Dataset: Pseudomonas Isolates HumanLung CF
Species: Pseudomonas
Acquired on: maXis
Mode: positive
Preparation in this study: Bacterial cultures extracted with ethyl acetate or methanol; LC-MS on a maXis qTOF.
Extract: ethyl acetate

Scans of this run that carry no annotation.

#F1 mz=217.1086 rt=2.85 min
109.1123 <100%>
135.1141 <89%>
135.9248 <79%>
139.0064 <83%>
153.0587 <60%>
159.1158 <96%>
162.9281 <91%>
170.1142 <83%>
193.0254 <77%>
207.1286 <83%>
214.0493 <83%>
215.0839 <85%>

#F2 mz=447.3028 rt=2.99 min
153.1050 <91%>
200.2034 <79%>
242.2587 <98%>
264.9296 <79%>
268.1194 <75%>
274.8364 <77%>
276.9713 <80%>
278.0253 <77%>
295.2262 <89%>
302.1826 <86%>
313.1263 <100%>
333.0912 <93%>
339.2270 <75%>
396.8659 <75%>
397.0443 <98%>
404.1086 <88%>
409.2242 <79%>
429.6581 <75%>

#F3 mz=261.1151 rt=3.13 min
89.0330 <54%>
93.9291 <47%>
98.0675 <47%>
111.0432 <100%>
133.1003 <47%>
163.1110 <65%>
170.1583 <56%>
172.9702 <52%>
175.0685 <68%>
181.0528 <50%>
187.1388 <47%>
200.1049 <46%>
203.0966 <48%>
212.8139 <79%>
218.9087 <53%>
225.1761 <45%>
259.0911 <84%>
259.1366 <95%>

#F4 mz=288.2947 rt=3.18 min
60.9817 <42%>
63.8932 <46%>
112.0752 <59%>
123.9595 <42%>
127.8868 <39%>
143.1049 <100%>
144.0002 <39%>
148.1846 <40%>
149.9604 <36%>
175.0622 <41%>
181.0649 <45%>
200.0459 <36%>
205.0750 <37%>
237.9612 <37%>
245.0852 <52%>
273.2118 <45%>
278.1317 <42%>
286.2724 <97%>

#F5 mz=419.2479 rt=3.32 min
106.9185 <85%>
167.1277 <79%>
189.1293 <77%>
200.0882 <70%>
201.0604 <85%>
220.8148 <95%>
246.2641 <70%>
256.0384 <79%>
265.8926 <74%>
293.1448 <74%>
302.9478 <100%>
305.1508 <71%>
310.2919 <76%>
326.1560 <70%>
337.1272 <88%>
377.1254 <79%>
395.6544 <80%>
405.0815 <70%>

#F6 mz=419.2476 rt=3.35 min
118.0917 <91%>
154.0199 <83%>
162.9435 <98%>
183.0704 <76%>
199.0678 <89%>
239.1320 <79%>
249.1041 <87%>
255.1000 <100%>
262.0908 <87%>
266.1619 <89%>
275.1698 <92%>
291.1010 <89%>
318.8597 <98%>
355.1078 <96%>
376.9243 <96%>
391.2695 <94%>
393.6858 <83%>
401.9280 <83%>

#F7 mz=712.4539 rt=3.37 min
226.9501 <5%>
236.9585 <5%>
308.2587 <5%>
326.2779 <5%>
376.9202 <5%>
379.3383 <7%>
407.9856 <5%>
409.1622 <100%>
410.1616 <28%>
411.1634 <10%>
423.1789 <6%>
437.1858 <10%>
438.1905 <5%>
473.0746 <6%>
569.8885 <6%>
642.0400 <6%>
651.6443 <7%>
710.5081 <5%>

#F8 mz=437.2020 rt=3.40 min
134.9985 <45%>
173.9948 <60%>
177.0552 <47%>
195.0680 <56%>
255.9776 <60%>
270.1364 <49%>
283.1042 <56%>
310.0847 <60%>
336.1739 <53%>
340.9551 <53%>
349.1004 <47%>
353.2091 <48%>
363.9693 <46%>
377.0707 <52%>
397.1076 <47%>
423.9746 <49%>
435.2135 <100%>
435.2778 <60%>

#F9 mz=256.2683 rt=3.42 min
88.0800 <44%>
109.0977 <37%>
131.9733 <39%>
133.0911 <60%>
135.0771 <35%>
139.9768 <39%>
140.1063 <48%>
143.0871 <35%>
182.1668 <54%>
186.1846 <39%>
187.0653 <41%>
187.1224 <39%>
195.0485 <43%>
203.0228 <39%>
207.2173 <40%>
209.2184 <50%>
226.2529 <100%>
236.1199 <49%>

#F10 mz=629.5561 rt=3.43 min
112.0393 <5%>
143.0561 <7%>
144.0628 <23%>
207.8824 <4%>
234.2253 <4%>
244.2571 <6%>
256.2610 <5%>
281.2323 <12%>
281.2659 <4%>
282.2383 <13%>
304.2856 <4%>
322.2543 <4%>
325.1252 <4%>
326.2648 <100%>
327.2699 <16%>
581.4982 <4%>

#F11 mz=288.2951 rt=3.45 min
75.9907 <7%>
102.1000 <8%>
105.0666 <9%>
106.0893 <7%>
159.1057 <7%>
202.1817 <7%>
219.1089 <8%>
226.0817 <7%>
227.2619 <7%>
242.2464 <15%>
245.9392 <7%>
246.1421 <7%>
256.2642 <7%>
268.2639 <34%>
271.9020 <7%>
273.2135 <11%>
273.2422 <8%>
286.2725 <100%>

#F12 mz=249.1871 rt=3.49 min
117.9836 <53%>
121.0068 <56%>
135.1166 <95%>
153.1249 <70%>
171.0498 <57%>
173.0568 <66%>
183.0947 <56%>
185.8646 <55%>
191.1792 <88%>
208.2113 <82%>
209.1908 <85%>
215.1104 <64%>
216.0745 <72%>
218.1060 <58%>
230.1145 <56%>
233.1901 <100%>
234.1877 <60%>
236.1141 <59%>

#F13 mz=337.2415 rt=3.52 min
97.9908 <60%>
104.0982 <53%>
127.0355 <67%>
135.0010 <60%>
145.0144 <60%>
149.0627 <77%>
150.8071 <51%>
158.9629 <77%>
173.0045 <67%>
193.0864 <55%>
225.1943 <60%>
273.1636 <91%>
280.7427 <64%>
280.8594 <57%>
301.6920 <61%>
321.1805 <64%>
335.2458 <63%>
335.2921 <100%>

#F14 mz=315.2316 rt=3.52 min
105.0708 <61%>
134.0825 <57%>
134.1032 <47%>
158.0211 <68%>
173.9820 <87%>
176.1935 <57%>
188.0165 <51%>
196.0240 <81%>
196.9876 <53%>
197.0826 <72%>
251.1811 <65%>
254.9522 <75%>
263.2260 <67%>
273.1044 <56%>
296.3250 <48%>
313.2101 <100%>

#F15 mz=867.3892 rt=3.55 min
453.1662 <100%>
454.1714 <41%>
455.1667 <10%>
456.1656 <4%>

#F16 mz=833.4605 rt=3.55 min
251.0707 <6%>
325.9691 <6%>
372.0768 <6%>
405.2977 <10%>
407.6925 <6%>
419.2510 <12%>
422.1403 <6%>
437.1931 <100%>
438.1928 <25%>
439.2119 <18%>
440.2019 <6%>
453.1617 <7%>
654.8944 <7%>
663.9019 <7%>
686.6243 <6%>
700.9048 <6%>
755.4827 <8%>
777.0613 <8%>

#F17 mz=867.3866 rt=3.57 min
453.1658 <100%>
454.1689 <32%>
455.1664 <23%>
456.1664 <6%>

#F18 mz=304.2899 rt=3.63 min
116.0735 <6%>
172.0948 <4%>
243.9372 <4%>
256.2598 <17%>
257.2716 <4%>
284.2544 <4%>
302.2694 <100%>

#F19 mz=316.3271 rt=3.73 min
72.9178 <66%>
104.0698 <53%>
106.0861 <100%>
111.1168 <51%>
117.9879 <68%>
156.9449 <49%>
186.9213 <54%>
190.2437 <77%>
238.7261 <47%>
239.0152 <53%>
255.0842 <58%>
256.1212 <68%>
280.2454 <53%>
299.2433 <49%>
299.7943 <63%>
312.1838 <48%>
314.1828 <51%>
314.3778 <51%>

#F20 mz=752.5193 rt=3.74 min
227.8564 <6%>
250.9163 <4%>
336.8021 <4%>
337.2336 <28%>
338.2415 <6%>
369.0281 <4%>
409.1925 <4%>
437.1924 <100%>
438.1954 <44%>
439.2020 <9%>

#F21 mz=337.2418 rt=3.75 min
137.0384 <69%>
149.0263 <81%>
178.0364 <100%>
188.0683 <58%>
233.1032 <72%>
253.9193 <67%>
255.2908 <49%>
257.1827 <50%>
276.2271 <53%>
287.0215 <79%>
289.7241 <64%>
298.8855 <51%>
301.2464 <57%>
301.8648 <64%>
315.8683 <68%>
319.2935 <54%>
328.2363 <54%>
335.2197 <50%>

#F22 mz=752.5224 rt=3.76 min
337.2331 <15%>
338.2373 <5%>
437.1923 <100%>
438.1975 <36%>
439.2003 <7%>

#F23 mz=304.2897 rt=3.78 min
115.8688 <24%>
118.0880 <24%>
122.0767 <28%>
127.0915 <31%>
141.0927 <23%>
144.1006 <25%>
149.8167 <33%>
161.1352 <23%>
172.0740 <24%>
202.9069 <25%>
203.9682 <26%>
215.0871 <26%>
228.1509 <26%>
238.9690 <31%>
256.2656 <100%>
260.2678 <29%>
281.8339 <24%>
302.3040 <27%>

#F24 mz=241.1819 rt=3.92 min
59.9652 <45%>
95.0917 <55%>
105.0361 <45%>
133.0821 <40%>
151.1493 <41%>
162.1141 <60%>
164.1751 <60%>
177.9196 <41%>
181.0436 <43%>
184.0274 <48%>
188.8413 <58%>
189.0683 <55%>
213.1103 <55%>
214.0903 <47%>
219.0797 <54%>
232.9209 <46%>
237.1057 <48%>
239.1640 <100%>

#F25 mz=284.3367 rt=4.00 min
64.0443 <44%>
98.0912 <53%>
103.1138 <42%>
111.0055 <52%>
113.0567 <46%>
127.1138 <47%>
142.1225 <54%>
146.8940 <46%>
153.1247 <42%>
172.2083 <100%>
187.1089 <52%>
237.1147 <58%>
241.1174 <46%>
242.0668 <44%>
243.2166 <43%>
246.9294 <42%>
263.0579 <41%>
271.8594 <40%>

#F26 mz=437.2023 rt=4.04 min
155.0365 <95%>
173.8901 <67%>
177.8612 <84%>
234.1310 <87%>
255.1414 <77%>
269.1893 <66%>
301.0944 <63%>
322.4011 <81%>
325.0075 <81%>
327.9515 <63%>
357.8051 <75%>
361.0793 <69%>
381.1971 <100%>
399.2242 <55%>
411.4979 <75%>
418.7623 <55%>
422.3570 <56%>
435.1778 <61%>

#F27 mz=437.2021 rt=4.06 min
135.0107 <63%>
138.0324 <77%>
232.8299 <82%>
241.1579 <100%>
260.8973 <79%>
270.9420 <76%>
285.1740 <66%>
286.3478 <73%>
299.1918 <66%>
350.1203 <89%>
351.2754 <65%>
359.0634 <73%>
360.7393 <69%>
370.6621 <73%>
374.4218 <76%>
417.0461 <97%>
419.2634 <71%>
422.0097 <73%>

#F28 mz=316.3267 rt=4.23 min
78.0301 <12%>
106.0853 <10%>
129.8291 <10%>
149.9019 <13%>
161.1073 <11%>
165.8491 <15%>
170.0909 <10%>
254.9475 <11%>
272.1549 <10%>
276.0055 <11%>
276.9351 <10%>
282.0643 <10%>
296.2949 <39%>
297.2943 <19%>
298.3069 <27%>
309.1188 <11%>
314.3051 <100%>
314.3671 <17%>

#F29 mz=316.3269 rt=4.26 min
106.0852 <29%>
126.0975 <10%>
144.9305 <11%>
185.0193 <12%>
239.2428 <10%>
244.9607 <13%>
247.1047 <11%>
258.8925 <10%>
260.0238 <14%>
272.3224 <12%>
273.1142 <12%>
296.2930 <58%>
297.2986 <20%>
298.3032 <19%>
299.1572 <10%>
311.0493 <13%>
312.7078 <11%>
314.3050 <100%>

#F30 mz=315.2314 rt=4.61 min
85.9716 <34%>
106.0869 <39%>
123.1148 <35%>
200.0376 <41%>
203.9171 <36%>
233.0121 <37%>
237.0935 <35%>
240.7347 <60%>
255.1828 <49%>
272.2108 <53%>
295.8148 <39%>
296.2959 <65%>
297.2985 <41%>
307.1875 <48%>
313.1228 <37%>
313.2061 <100%>
313.2389 <59%>
313.3204 <42%>

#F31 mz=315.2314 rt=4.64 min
143.9908 <76%>
144.1102 <68%>
145.9744 <74%>
183.9492 <77%>
184.9861 <74%>
194.0193 <87%>
210.8855 <84%>
229.0685 <97%>
235.7413 <73%>
241.0683 <85%>
255.1637 <95%>
261.2381 <68%>
271.8958 <76%>
281.1996 <79%>
287.0822 <84%>
296.3216 <89%>
311.9695 <94%>
313.2272 <100%>

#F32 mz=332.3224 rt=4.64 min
186.9540 <29%>
198.9501 <20%>
248.8563 <23%>
251.9859 <22%>
282.9406 <27%>
284.2900 <38%>
285.9035 <25%>
287.2002 <22%>
289.1559 <19%>
291.0774 <22%>
295.8491 <22%>
305.9126 <19%>
308.7868 <21%>
311.8220 <29%>
313.1374 <26%>
314.3038 <26%>
320.0015 <21%>
330.3056 <100%>

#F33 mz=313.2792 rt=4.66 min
97.9908 <77%>
135.0426 <65%>
175.0386 <66%>
185.1113 <70%>
189.1668 <97%>
210.9275 <86%>
217.7800 <69%>
229.0821 <66%>
238.1055 <100%>
245.8927 <77%>
251.1626 <70%>
265.9770 <79%>
279.9764 <80%>
281.7403 <68%>
284.7675 <75%>
292.9166 <96%>
308.7167 <69%>
311.1837 <75%>

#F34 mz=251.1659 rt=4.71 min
121.0287 <81%>
128.0939 <57%>
130.9447 <57%>
132.8642 <77%>
137.0011 <48%>
141.9590 <80%>
144.9401 <58%>
144.9641 <49%>
157.9911 <58%>
175.1465 <53%>
185.9243 <49%>
193.9722 <57%>
207.1004 <100%>
212.1239 <49%>
233.1845 <72%>
235.1368 <51%>
248.9630 <53%>
249.1488 <54%>

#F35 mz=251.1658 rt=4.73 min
118.8475 <6%>
135.0749 <9%>
161.1326 <6%>
167.0067 <5%>
170.1195 <5%>
180.9471 <7%>
191.1022 <6%>
191.1394 <6%>
191.1889 <8%>
207.1025 <5%>
215.2417 <6%>
226.9592 <6%>
232.0714 <8%>
232.1653 <6%>
233.1914 <12%>
235.9031 <7%>
249.1167 <6%>
251.1628 <100%>

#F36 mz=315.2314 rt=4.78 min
102.0921 <26%>
156.8876 <37%>
175.0149 <26%>
185.9840 <31%>
186.9268 <33%>
187.9674 <40%>
188.1666 <27%>
218.1972 <38%>
245.1072 <26%>
249.9157 <41%>
257.9171 <30%>
270.0649 <28%>
272.1616 <30%>
273.1792 <27%>
295.2368 <36%>
296.2942 <30%>
313.1729 <27%>
313.2121 <100%>

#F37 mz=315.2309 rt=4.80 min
56.9698 <53%>
116.9636 <42%>
149.8216 <38%>
157.9561 <35%>
159.8145 <49%>
174.9096 <49%>
211.0618 <35%>
214.9529 <48%>
218.0062 <47%>
225.9572 <57%>
237.0721 <37%>
237.8784 <35%>
258.8606 <34%>
273.1766 <37%>
310.7407 <47%>
312.3316 <43%>
313.2115 <100%>
313.2923 <42%>

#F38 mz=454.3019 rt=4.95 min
96.1130 <4%>
249.0005 <5%>
281.9875 <4%>
282.2812 <6%>
283.2788 <5%>
310.2007 <6%>
313.2729 <100%>
314.2751 <18%>
315.2758 <9%>
362.8470 <5%>
368.3974 <5%>
375.6893 <4%>
393.2396 <13%>
394.2407 <7%>
436.2823 <18%>
437.2867 <12%>

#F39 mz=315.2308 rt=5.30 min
109.9118 <61%>
124.1167 <45%>
135.0021 <51%>
147.0145 <68%>
149.0989 <57%>
170.9923 <54%>
213.9211 <51%>
221.8060 <56%>
240.9998 <48%>
241.9026 <52%>
242.9745 <56%>
254.2963 <55%>
258.9850 <52%>
269.9370 <50%>
282.0439 <66%>
282.1274 <51%>
313.1685 <54%>
313.2065 <100%>

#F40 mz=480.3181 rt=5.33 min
198.0541 <6%>
216.0612 <8%>
243.0737 <5%>
244.0705 <4%>
265.2476 <6%>
288.9253 <5%>
308.2912 <12%>
309.2970 <8%>
337.2472 <4%>
339.1682 <4%>
339.2881 <100%>
340.2931 <20%>
373.9399 <4%>
419.2490 <10%>
420.2553 <7%>
433.5102 <4%>
462.2951 <39%>
463.3008 <7%>

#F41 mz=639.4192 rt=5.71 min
123.0794 <56%>
171.0653 <55%>
287.1460 <54%>
313.9897 <80%>
315.0059 <58%>
339.2162 <52%>
371.0948 <62%>
417.8017 <57%>
453.4241 <62%>
463.1053 <58%>
472.7805 <52%>
473.8324 <55%>
512.7792 <54%>
553.2947 <98%>
575.8318 <61%>
577.8818 <54%>
635.4804 <58%>
636.4575 <100%>

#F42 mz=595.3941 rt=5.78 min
156.0737 <78%>
246.1235 <76%>
280.9226 <94%>
314.8929 <76%>
337.1380 <81%>
420.1762 <94%>
485.3572 <78%>
497.6727 <83%>
508.8940 <78%>
511.9236 <76%>
528.1620 <81%>
531.8770 <81%>
537.8912 <94%>
546.9456 <100%>
559.2472 <76%>
591.8599 <76%>
592.4506 <74%>
593.8365 <81%>

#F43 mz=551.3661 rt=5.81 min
277.1767 <100%>
283.2282 <54%>
287.1324 <68%>
303.1449 <63%>
362.7634 <71%>
376.9666 <69%>
389.0096 <69%>
389.2137 <69%>
394.0331 <59%>
398.1592 <59%>
407.0297 <56%>
442.2035 <56%>
447.1459 <56%>
465.2508 <85%>
466.2542 <53%>
511.8333 <53%>
546.5825 <54%>
549.4003 <59%>

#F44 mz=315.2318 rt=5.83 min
77.0331 <71%>
147.0917 <76%>
163.9353 <66%>
170.1064 <63%>
171.0080 <82%>
175.8685 <65%>
203.1788 <68%>
212.8545 <90%>
230.8967 <61%>
251.1146 <68%>
257.1919 <73%>
257.3100 <100%>
258.9306 <68%>
268.8887 <61%>
271.2794 <73%>
313.2133 <61%>

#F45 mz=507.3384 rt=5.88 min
142.0562 <72%>
142.0751 <100%>
150.0920 <69%>
155.0092 <97%>
162.0482 <87%>
219.7487 <89%>
235.1764 <87%>
237.0719 <72%>
381.1950 <87%>
382.1883 <84%>
385.3454 <74%>
387.2381 <77%>
388.8411 <82%>
437.2222 <75%>
487.3406 <74%>
502.3799 <74%>
504.3128 <74%>
505.3242 <80%>

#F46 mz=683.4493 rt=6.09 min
219.9169 <88%>
247.0137 <66%>
256.1559 <84%>
284.9787 <62%>
285.0492 <80%>
346.9624 <64%>
405.8302 <100%>
418.9532 <62%>
419.2668 <70%>
427.3927 <91%>
435.2271 <79%>
465.8861 <70%>
483.0714 <77%>
540.3438 <71%>
557.2964 <86%>
617.4259 <71%>
617.8066 <64%>
620.8716 <91%>

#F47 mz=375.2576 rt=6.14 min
130.9925 <49%>
171.0603 <43%>
189.9722 <39%>
214.9762 <40%>
215.0492 <40%>
243.0215 <39%>
247.0203 <43%>
269.9570 <41%>
289.1693 <40%>
307.9621 <40%>
308.7739 <46%>
313.8031 <42%>
319.0411 <41%>
340.1148 <40%>
341.9520 <44%>
372.3494 <100%>
373.1227 <48%>
373.2659 <71%>

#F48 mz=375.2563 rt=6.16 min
139.0815 <86%>
150.0895 <63%>
199.0201 <82%>
223.1269 <81%>
241.0187 <71%>
264.9460 <71%>
265.2765 <73%>
270.8861 <66%>
271.9022 <86%>
276.9550 <71%>
285.2813 <76%>
298.0261 <100%>
315.9778 <74%>
316.2467 <81%>
316.8910 <68%>
330.8656 <66%>
341.0620 <86%>
372.3377 <66%>

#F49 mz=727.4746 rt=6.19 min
158.0561 <87%>
165.0942 <92%>
175.0912 <72%>
200.1023 <82%>
209.0403 <70%>
248.2100 <85%>
253.1495 <67%>
270.9812 <68%>
315.1827 <68%>
323.0338 <82%>
331.1626 <80%>
331.2141 <98%>
419.1929 <80%>
515.7711 <82%>
530.2723 <100%>
600.7611 <72%>
685.7593 <72%>
722.8982 <75%>

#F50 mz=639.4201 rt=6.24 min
201.0718 <74%>
228.1360 <62%>
241.1456 <56%>
243.9374 <62%>
248.2008 <75%>
267.0035 <55%>
278.8857 <62%>
333.2371 <55%>
358.8788 <57%>
446.8605 <61%>
458.9790 <53%>
469.1972 <56%>
554.2874 <57%>
569.3305 <100%>
572.9333 <57%>
573.9719 <61%>
630.1333 <56%>
636.4595 <73%>

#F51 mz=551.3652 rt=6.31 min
127.0826 <26%>
135.0057 <28%>
155.0713 <28%>
321.8336 <27%>
331.1700 <32%>
371.1566 <29%>
379.2460 <29%>
383.0488 <27%>
430.7768 <29%>
463.0417 <29%>
465.2485 <100%>
474.9598 <27%>
479.2753 <31%>
484.8451 <30%>
493.0369 <46%>
503.9247 <32%>
526.4996 <46%>
547.8121 <35%>

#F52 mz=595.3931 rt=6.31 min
184.1085 <33%>
206.0509 <33%>
215.9284 <32%>
227.7605 <46%>
248.2102 <34%>
261.1096 <34%>
285.0565 <47%>
291.2269 <31%>
454.7433 <37%>
476.1096 <36%>
509.2721 <100%>
510.3274 <28%>
523.2723 <33%>
526.9973 <35%>
533.3148 <31%>
534.8045 <28%>
549.8117 <37%>
588.3613 <31%>

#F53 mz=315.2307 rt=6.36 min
134.9987 <38%>
135.1213 <51%>
144.8851 <49%>
170.0963 <38%>
173.9873 <44%>
176.1539 <48%>
177.9356 <43%>
193.1888 <38%>
223.2133 <47%>
237.9337 <39%>
257.1828 <40%>
280.7595 <43%>
283.1549 <39%>
292.1341 <39%>
293.2131 <58%>
313.1613 <42%>
313.2119 <100%>
313.3593 <52%>

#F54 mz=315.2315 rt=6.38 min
79.9594 <26%>
112.8983 <25%>
125.0542 <26%>
199.0765 <37%>
205.1921 <25%>
208.0406 <25%>
212.9130 <24%>
225.0332 <31%>
230.8971 <26%>
243.1767 <34%>
245.0668 <33%>
251.9355 <26%>
253.0104 <31%>
260.3096 <27%>
284.6971 <33%>
287.2273 <28%>
297.3327 <25%>
313.2036 <100%>

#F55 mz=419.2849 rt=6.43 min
58.0683 <63%>
155.0711 <57%>
157.0620 <61%>
171.0680 <72%>
200.0934 <67%>
214.9323 <60%>
236.2271 <66%>
292.1134 <58%>
293.1344 <100%>
299.1812 <85%>
311.8393 <79%>
370.0568 <58%>
370.1755 <60%>
374.0827 <66%>
404.2008 <61%>
404.9892 <75%>
416.3025 <61%>
416.3958 <75%>

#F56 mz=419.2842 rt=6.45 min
133.0845 <100%>
144.0600 <47%>
171.0577 <86%>
180.8536 <45%>
236.7689 <49%>
245.9084 <53%>
251.9607 <63%>
267.3319 <47%>
293.1290 <44%>
326.9040 <51%>
331.9380 <47%>
332.9465 <45%>
341.2570 <62%>
373.2254 <47%>
376.2180 <48%>
390.7466 <57%>
411.7725 <56%>
417.1539 <98%>

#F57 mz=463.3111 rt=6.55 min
215.0985 <73%>
218.1235 <100%>
222.1441 <61%>
227.1330 <82%>
248.2098 <69%>
265.0819 <62%>
276.2533 <62%>
332.2348 <66%>
368.9179 <69%>
377.1868 <62%>
378.1921 <61%>
382.9313 <65%>
416.8830 <63%>
419.1757 <59%>
423.0971 <55%>
424.0020 <58%>
443.2249 <68%>
461.2932 <93%>

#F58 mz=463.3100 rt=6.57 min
125.0228 <87%>
133.0819 <82%>
166.0847 <93%>
187.1060 <85%>
200.0964 <70%>
242.7544 <75%>
262.1421 <80%>
336.1775 <85%>
349.1673 <70%>
364.7231 <78%>
369.8651 <73%>
376.3833 <65%>
381.1772 <95%>
401.1620 <72%>
401.8079 <68%>
419.1242 <68%>
433.0133 <88%>
460.6590 <100%>

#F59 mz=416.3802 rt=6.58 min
109.1040 <20%>
129.0893 <46%>
130.0941 <18%>
140.0686 <20%>
171.1392 <18%>
174.0237 <17%>
256.2578 <16%>
273.1566 <19%>
283.2649 <21%>
294.1502 <22%>
301.9473 <19%>
319.1970 <23%>
326.7991 <15%>
372.2222 <17%>
397.3138 <20%>
405.8542 <16%>
410.3398 <16%>
416.3742 <100%>

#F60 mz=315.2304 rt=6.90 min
117.0691 <26%>
130.1287 <23%>
138.1283 <33%>
158.9329 <27%>
169.9173 <23%>
189.0192 <28%>
207.2407 <24%>
229.2855 <24%>
243.0991 <28%>
243.8411 <28%>
249.0353 <24%>
258.1526 <28%>
273.0191 <24%>
273.8877 <27%>
275.1140 <24%>
305.9997 <33%>
313.2051 <40%>
313.2376 <100%>

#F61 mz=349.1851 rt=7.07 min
118.8367 <41%>
157.9461 <34%>
160.1341 <31%>
193.1611 <41%>
203.1422 <45%>
204.1189 <54%>
218.1747 <45%>
264.9462 <50%>
284.9287 <39%>
305.9648 <45%>
309.2005 <100%>
331.2532 <52%>
333.2079 <34%>
333.2551 <38%>
345.1124 <37%>
346.7110 <69%>
347.1455 <43%>
347.1854 <39%>

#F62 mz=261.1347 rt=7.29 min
116.1134 <7%>
133.0435 <6%>
136.0321 <5%>
142.9901 <5%>
147.0682 <5%>
159.1139 <6%>
160.1320 <6%>
169.9669 <7%>
189.0743 <5%>
200.9143 <7%>
210.7532 <7%>
212.9628 <5%>
222.0056 <7%>
223.0949 <6%>
243.0314 <6%>
259.1169 <4%>
261.1308 <100%>

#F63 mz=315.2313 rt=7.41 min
90.9774 <35%>
111.0812 <45%>
116.8970 <48%>
127.8329 <35%>
140.9179 <39%>
198.8632 <37%>
237.9614 <42%>
239.1815 <33%>
249.9970 <32%>
269.1046 <43%>
273.9042 <34%>
287.9156 <38%>
288.1013 <43%>
293.9003 <45%>
296.3207 <42%>
297.3398 <32%>
313.2113 <100%>
313.3605 <45%>

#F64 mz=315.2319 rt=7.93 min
163.0021 <46%>
178.9883 <47%>
180.7842 <51%>
197.9160 <51%>
206.1023 <50%>
211.1371 <54%>
217.1729 <62%>
247.1269 <43%>
255.1734 <53%>
262.0332 <47%>
262.8197 <51%>
264.1115 <53%>
281.8542 <54%>
286.1292 <43%>
287.2173 <53%>
295.2747 <47%>
304.9461 <51%>
313.2036 <100%>

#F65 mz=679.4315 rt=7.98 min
133.0854 <54%>
135.0056 <46%>
226.9520 <77%>
332.8810 <43%>
333.9637 <43%>
401.2224 <51%>
439.2716 <47%>
439.8723 <45%>
472.9063 <56%>
544.8865 <44%>
546.3272 <86%>
547.3182 <44%>
598.8899 <50%>
607.2303 <53%>
615.9444 <50%>
664.4611 <100%>
671.4852 <48%>
677.4803 <67%>

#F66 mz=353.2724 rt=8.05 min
101.0595 <26%>
149.0190 <21%>
153.1644 <21%>
187.0547 <20%>
192.0511 <20%>
201.0238 <21%>
203.1451 <19%>
218.1781 <22%>
242.1198 <19%>
286.9348 <23%>
296.2018 <24%>
318.2066 <25%>
321.3247 <20%>
328.2256 <22%>
331.3067 <21%>
338.3365 <100%>
351.2098 <25%>
351.2849 <41%>

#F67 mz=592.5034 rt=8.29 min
132.9421 <19%>
203.1449 <20%>
219.1761 <100%>
220.1762 <41%>
266.2898 <16%>
270.9827 <15%>
305.2109 <17%>
309.2032 <16%>
313.2779 <25%>
435.8793 <19%>
452.8312 <16%>
461.8046 <15%>
507.8979 <16%>
525.3212 <16%>
527.7003 <17%>
542.4830 <17%>
573.4009 <17%>
590.4254 <19%>

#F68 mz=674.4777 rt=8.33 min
219.1782 <56%>
246.0987 <42%>
267.1188 <79%>
268.1301 <45%>
315.9108 <59%>
415.1871 <40%>
440.3440 <42%>
495.2613 <41%>
535.4639 <44%>
542.9145 <47%>
560.8673 <41%>
579.5240 <39%>
581.2473 <100%>
601.3710 <65%>
604.8597 <41%>
633.8644 <43%>
670.9441 <40%>
671.3976 <49%>

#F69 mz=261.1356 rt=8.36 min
57.0495 <77%>
78.0565 <74%>
115.0735 <62%>
121.8532 <80%>
133.9812 <62%>
140.8779 <72%>
164.1243 <79%>
175.0565 <72%>
175.0739 <100%>
203.0715 <84%>
213.1367 <74%>
213.8664 <69%>
220.9274 <79%>
223.7756 <67%>
237.2071 <75%>
259.0837 <92%>
259.1256 <77%>
259.2145 <66%>

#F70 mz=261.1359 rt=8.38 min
99.9485 <100%>
128.0423 <55%>
133.9859 <69%>
135.1261 <73%>
150.1873 <89%>
170.1561 <73%>
172.0352 <69%>
175.0655 <50%>
176.0617 <72%>
220.7737 <67%>
234.8200 <83%>
245.1636 <61%>
249.0701 <64%>
256.0420 <61%>
259.0754 <66%>
259.1091 <53%>
259.1545 <72%>

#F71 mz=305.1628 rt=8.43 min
150.1359 <34%>
160.1189 <34%>
165.1325 <28%>
177.1190 <42%>
192.9398 <28%>
193.9444 <28%>
200.0657 <29%>
207.8711 <30%>
213.1451 <38%>
264.8618 <28%>
291.1417 <30%>
294.1180 <43%>
299.8734 <29%>
303.1001 <100%>

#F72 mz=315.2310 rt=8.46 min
78.0020 <37%>
97.9652 <32%>
171.0004 <26%>
176.0667 <27%>
181.0168 <27%>
199.1128 <29%>
213.1800 <29%>
216.8561 <35%>
227.2622 <33%>
236.0927 <32%>
249.9119 <28%>
275.8800 <30%>
294.9599 <41%>
296.3261 <37%>
299.1022 <26%>
312.2577 <31%>
313.1817 <32%>
313.2099 <100%>

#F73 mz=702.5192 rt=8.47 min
226.9533 <13%>
264.1791 <10%>
391.1595 <7%>
435.4601 <7%>
438.2797 <8%>
500.2239 <9%>
553.2498 <14%>
554.2540 <10%>
555.2458 <7%>
561.4841 <10%>
566.9100 <7%>
659.2868 <100%>
659.4033 <8%>
660.2837 <33%>
661.2863 <8%>
662.2932 <11%>
698.4734 <9%>
698.5313 <7%>

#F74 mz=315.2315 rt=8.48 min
100.0141 <19%>
101.0395 <18%>
175.0718 <19%>
203.9001 <18%>
236.8026 <24%>
236.9343 <20%>
257.1572 <22%>
258.9471 <21%>
272.8876 <24%>
293.1483 <25%>
293.9119 <20%>
297.6898 <18%>
311.7904 <26%>
312.2814 <19%>
313.1093 <23%>
313.2105 <100%>
313.3100 <20%>
313.3416 <18%>
